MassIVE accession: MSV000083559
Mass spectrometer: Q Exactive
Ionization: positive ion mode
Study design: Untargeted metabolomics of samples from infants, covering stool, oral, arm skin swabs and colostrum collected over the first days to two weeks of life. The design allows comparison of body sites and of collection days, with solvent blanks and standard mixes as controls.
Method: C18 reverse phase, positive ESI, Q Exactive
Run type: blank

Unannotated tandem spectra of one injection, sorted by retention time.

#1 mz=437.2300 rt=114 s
57.0703 (6) 60.8975 (6) 90.9765 (7) 131.8591 (6) 149.0232 (39) 369.7261 (5) 385.3933 (6) 395.2285 (6) 437.2355 (100)

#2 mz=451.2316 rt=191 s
57.0171 (6) 63.0006 (5) 73.0653 (6) 73.9929 (5) 80.9481 (8) 125.8511 (7) 155.0703 (8) 157.0312 (5) 163.1332 (7) 318.2467 (6) 451.2312 (100)

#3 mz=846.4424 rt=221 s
107.0856 (5) 119.0856 (100) 120.0889 (7) 135.0804 (30) 281.1379 (5) 415.2116 (13)

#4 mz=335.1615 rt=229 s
80.9479 (8) 90.9769 (18) 117.9567 (4) 241.1783 (5) 335.1604 (100)

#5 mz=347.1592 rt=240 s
78.9232 (6) 80.9480 (44) 88.9123 (7) 90.8914 (6) 90.9768 (48) 95.0853 (7) 125.9305 (6) 160.0432 (7) 176.1286 (6) 187.0491 (7) 199.8392 (7) 347.1576 (100)

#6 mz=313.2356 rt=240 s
71.0857 (5) 84.9601 (5) 103.0279 (5) 155.2032 (3) 192.9106 (6) 238.9145 (6) 248.9005 (17) 266.9118 (5) 268.0972 (21) 286.1069 (15) 313.2342 (100)

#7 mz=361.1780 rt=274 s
64.9779 (4) 73.0618 (3) 80.9480 (6) 87.0443 (4) 90.9766 (35) 158.9642 (18) 163.0753 (8) 176.8913 (4) 361.1774 (100)

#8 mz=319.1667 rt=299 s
56.9356 (2) 64.9779 (4) 75.0751 (3) 80.9480 (12) 82.9448 (5) 90.9767 (10) 107.9668 (3) 164.9305 (3) 184.8889 (24) 213.1143 (3) 238.1094 (3) 319.1662 (100)

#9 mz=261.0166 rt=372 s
70.0939 (5) 77.1047 (5) 107.0606 (13) 108.0640 (7) 152.9848 (11) 170.9952 (12) 176.0007 (26) 188.1176 (6) 194.0110 (100) 201.0761 (8) 219.9907 (10) 238.0011 (34) 244.1186 (9)

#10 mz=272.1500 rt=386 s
61.9144 (4) 72.9569 (5) 117.9118 (5) 124.0870 (8) 148.0881 (6) 149.0707 (9) 168.0661 (6) 190.0978 (11) 230.1408 (58) 231.1223 (38) 232.0693 (76) 244.9938 (5) 272.1505 (100)

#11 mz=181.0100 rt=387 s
98.9613 (9) 116.9720 (100) 125.9723 (5) 139.9879 (89) 140.0820 (6) 140.9960 (18) 141.0661 (5) 164.0818 (7)

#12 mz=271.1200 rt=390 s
64.9779 (6) 74.0408 (6) 124.0866 (7) 131.9846 (5) 140.9531 (6) 148.0868 (14) 149.0707 (7) 157.8257 (7) 162.9978 (14) 228.1236 (6) 230.1403 (100) 231.1242 (52)

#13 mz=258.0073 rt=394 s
87.9771 (100) 90.9766 (5) 104.0083 (73) 105.0036 (11) 107.0603 (18) 147.0140 (15) 190.0196 (26) 217.1080 (4)

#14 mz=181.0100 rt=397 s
57.9353 (4) 98.9613 (10) 116.9719 (100) 117.9805 (5) 125.9723 (5) 138.1024 (9) 139.0978 (6) 139.9879 (98) 140.0818 (11) 140.9959 (19) 141.0657 (7) 164.0818 (7)

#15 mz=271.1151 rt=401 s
87.9773 (4) 90.9766 (12) 124.0868 (7) 135.0029 (24) 148.0871 (6) 149.0712 (4) 162.9985 (33) 184.8892 (18) 189.1138 (4) 225.1103 (4) 230.0904 (5) 230.1404 (80) 231.1236 (35) 271.1149 (100)

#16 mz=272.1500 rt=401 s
64.9778 (3) 90.9765 (3) 124.0871 (3) 135.0031 (10) 148.0870 (6) 149.0713 (3) 162.9977 (14) 184.8887 (3) 213.1145 (2) 230.1402 (50) 230.1625 (2) 231.1243 (24) 231.1442 (5) 232.0699 (35) 232.1283 (2) 272.1503 (100)

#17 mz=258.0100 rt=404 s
80.9480 (8) 87.9771 (100) 90.9768 (8) 104.0083 (66) 105.0039 (14) 147.0140 (14) 148.0097 (7) 190.0199 (23)

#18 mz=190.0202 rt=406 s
62.9822 (6) 73.0286 (5) 84.0445 (6) 87.9771 (73) 104.0083 (100) 105.0038 (30) 107.0604 (18) 118.9493 (5) 120.9650 (5) 121.9731 (8) 125.0710 (15) 147.0132 (4) 148.0869 (16) 149.0695 (5) 149.0813 (8) 172.0870 (11) 173.0818 (7)

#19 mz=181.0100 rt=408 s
59.0608 (5) 98.9613 (11) 116.9720 (100) 117.9806 (6) 121.0758 (4) 122.0710 (5) 125.9721 (7) 136.0873 (4) 138.1025 (14) 139.0865 (5) 139.0976 (9) 139.9879 (96) 140.0685 (5) 140.0817 (14) 140.9959 (18) 141.0659 (7) 164.0816 (10)

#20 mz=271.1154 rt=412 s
90.9765 (13) 124.0867 (9) 135.0027 (27) 148.0868 (4) 149.0710 (8) 162.9978 (33) 184.8886 (10) 230.1403 (93) 231.1245 (40) 271.1155 (100)

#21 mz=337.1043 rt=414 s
64.9779 (19) 71.0858 (5) 85.1009 (5) 90.9768 (100) 120.9506 (6) 158.9644 (60) 184.8890 (11) 213.1136 (11) 226.9518 (28) 296.1518 (12) 337.1042 (76)

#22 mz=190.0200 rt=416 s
62.9822 (6) 84.0444 (6) 87.9771 (79) 104.0083 (100) 105.0036 (32) 106.9045 (4) 107.0605 (17) 108.9048 (4) 121.9732 (6) 125.0709 (15) 148.0868 (12) 149.0706 (5) 149.0824 (8) 149.1071 (5) 172.0870 (11) 173.0816 (7)

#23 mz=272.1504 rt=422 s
64.9780 (2) 90.9766 (6) 124.0869 (6) 135.0027 (12) 148.0878 (3) 149.0708 (6) 162.9979 (14) 184.8889 (3) 230.1402 (50) 231.1240 (26) 231.1437 (6) 232.0692 (20) 272.1502 (100)

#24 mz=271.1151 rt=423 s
90.9765 (8) 124.0869 (9) 135.0029 (38) 149.0707 (4) 162.9977 (32) 184.8889 (10) 230.1399 (96) 231.1239 (46) 271.1151 (100)

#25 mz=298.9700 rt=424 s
87.9771 (22) 89.0599 (17) 90.9767 (34) 104.0084 (15) 133.0860 (8) 147.0142 (6) 162.9980 (100) 184.8890 (25) 190.0199 (12) 230.9861 (8) 283.1748 (7)

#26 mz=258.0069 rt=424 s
80.9481 (16) 87.9771 (100) 90.9768 (10) 104.0084 (69) 105.0037 (9) 147.0142 (16) 148.0089 (6) 190.0198 (23)

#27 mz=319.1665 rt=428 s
64.9780 (3) 80.9481 (11) 82.9450 (28) 87.9769 (2) 88.9612 (2) 90.9766 (9) 113.8676 (2) 159.0945 (2) 184.8888 (23) 216.8311 (2) 252.8760 (5) 319.1662 (100)

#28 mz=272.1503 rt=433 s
64.9777 (3) 90.9769 (5) 124.0872 (5) 135.0028 (11) 148.0868 (4) 149.0715 (2) 162.9983 (13) 184.8891 (5) 230.1404 (48) 231.1239 (22) 231.1440 (6) 232.0696 (16) 232.1279 (2) 272.1503 (100)

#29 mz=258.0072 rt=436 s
80.9480 (13) 87.9771 (100) 90.9770 (7) 104.0084 (70) 105.0039 (10) 147.0141 (16) 148.0091 (5) 190.0200 (22)

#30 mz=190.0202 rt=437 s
62.9822 (6) 84.0445 (5) 87.9771 (73) 104.0084 (100) 105.0037 (27) 107.0604 (16) 108.9042 (5) 125.0712 (16) 148.0868 (16) 149.0707 (7) 149.0827 (9) 149.1078 (4) 149.9308 (5) 150.1031 (4) 172.0872 (13) 173.0817 (9)

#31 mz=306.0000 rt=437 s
62.9823 (5) 64.9778 (5) 90.9768 (29) 170.0302 (100)

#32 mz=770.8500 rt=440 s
55.9104 (5) 60.0848 (5) 90.9766 (62) 109.0512 (6) 158.9642 (71) 199.9507 (6) 204.0542 (6) 226.9521 (100) 237.9884 (6) 240.8264 (7) 246.9432 (6) 270.0623 (7) 286.8126 (8) 308.6845 (7) 362.9265 (24) 623.4061 (7)

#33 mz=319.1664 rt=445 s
64.9779 (3) 78.9814 (1) 80.9480 (6) 82.9451 (23) 87.9771 (2) 90.9767 (9) 170.8457 (2) 176.2243 (2) 182.8944 (2) 184.8891 (28) 235.9781 (2) 258.1229 (2) 297.9411 (2) 306.9144 (2) 319.1665 (100)

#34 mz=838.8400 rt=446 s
87.0439 (5) 90.9765 (34) 145.1475 (5) 158.9641 (39) 162.9977 (6) 169.8378 (5) 226.9519 (100) 362.9256 (11) 430.9130 (8)

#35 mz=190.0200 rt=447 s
62.9822 (6) 84.0444 (4) 87.9771 (74) 104.0083 (100) 105.0037 (30) 107.0605 (15) 108.9041 (7) 125.0709 (12) 148.0868 (13) 149.0703 (7) 149.0824 (7) 149.1073 (5) 149.9308 (5) 172.0868 (10) 173.0810 (6)

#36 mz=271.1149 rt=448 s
90.9767 (11) 124.0867 (8) 135.0028 (38) 148.0867 (7) 149.0708 (10) 162.9980 (31) 184.8884 (8) 230.1401 (97) 231.1240 (44) 271.1150 (100)

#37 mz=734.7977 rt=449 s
59.0205 (4) 90.9767 (62) 158.9640 (67) 226.9519 (100) 312.0834 (4) 362.9302 (6) 604.8016 (5) 621.9353 (5)

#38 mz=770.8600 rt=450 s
90.9768 (42) 123.8690 (4) 156.1099 (4) 158.9641 (48) 162.9982 (5) 226.9519 (100) 362.9269 (17)

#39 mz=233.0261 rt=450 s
62.9822 (5) 73.0286 (5) 83.0605 (8) 87.9771 (62) 104.0083 (100) 105.0036 (30) 124.0869 (6) 147.0141 (25) 148.0098 (6) 148.0868 (8) 150.0660 (18) 190.0965 (11) 191.0934 (8)

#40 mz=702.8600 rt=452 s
90.9767 (52) 158.9643 (50) 226.9516 (100) 362.9268 (13)

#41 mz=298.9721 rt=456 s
87.9770 (13) 89.0598 (12) 90.9767 (38) 104.0082 (8) 133.0859 (5) 162.9978 (100) 164.0014 (4) 184.8891 (23) 190.0196 (7) 230.9851 (8) 283.1744 (5)

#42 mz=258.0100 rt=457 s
80.9480 (10) 87.9771 (100) 90.9766 (8) 104.0083 (70) 105.0035 (10) 147.0141 (15) 148.0094 (5) 190.0200 (25)

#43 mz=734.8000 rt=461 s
90.9767 (51) 158.9642 (56) 226.9516 (100) 362.9268 (9)

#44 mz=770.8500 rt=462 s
90.9767 (46) 158.9642 (53) 226.9517 (100) 362.9265 (15) 430.9137 (6)

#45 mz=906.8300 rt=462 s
90.9767 (36) 158.9642 (46) 226.9517 (100) 362.9265 (14) 430.9138 (10)

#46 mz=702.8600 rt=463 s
64.9778 (10) 90.9767 (40) 158.9642 (29) 226.9517 (100) 362.9261 (20)
